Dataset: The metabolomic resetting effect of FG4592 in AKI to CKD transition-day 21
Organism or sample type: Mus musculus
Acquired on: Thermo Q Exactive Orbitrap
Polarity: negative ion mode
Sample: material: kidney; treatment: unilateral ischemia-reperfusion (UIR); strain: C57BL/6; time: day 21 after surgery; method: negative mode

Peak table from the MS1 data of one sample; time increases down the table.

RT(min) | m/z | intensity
7.96 | 134.046 | 5.3e5
7.96 | 309.102 | 7.5e4
7.96 | 245.139 | 3.2e4
7.97 | 109.003 | 4.6e5
7.97 | 117.018 | 2.8e5
7.97 | 159.055 | 2.9e4
7.98 | 112.984 | 5.9e5
7.98 | 293.016 | 3.9e4
7.98 | 313.120 | 4.1e4
7.98 | 152.045 | 3.0e4
7.99 | 207.011 | 6.1e4
7.99 | 253.018 | 5.1e4
8.00 | 125.034 | 2.2e5
8.00 | 182.009 | 7.2e4
8.00 | 332.118 | 4.9e4
8.00 | 488.160 | 4.3e4
8.01 | 364.141 | 1.1e5
8.04 | 226.874 | 8.3e5
8.05 | 230.868 | 2.7e5
8.05 | 254.140 | 5.9e4
8.05 | 130.050 | 2.1e5
8.06 | 248.096 | 3.2e4
8.07 | 88.039 | 1.7e5
8.08 | 273.171 | 4.3e4
8.08 | 243.081 | 4.1e4
8.09 | 112.984 | 5.7e5
8.09 | 125.034 | 2.1e5
8.09 | 263.060 | 3.5e4
8.09 | 227.038 | 3.3e4
8.10 | 160.039 | 2.6e5
8.10 | 129.018 | 2.1e5
8.10 | 226.966 | 4.6e4
8.10 | 252.034 | 4.4e4
8.10 | 304.123 | 3.6e4
8.11 | 291.938 | 3.1e4
8.12 | 134.046 | 5.1e5
8.12 | 293.935 | 3.3e4
8.13 | 158.977 | 3.8e5
8.13 | 171.102 | 7.8e4
8.13 | 266.140 | 3.1e4
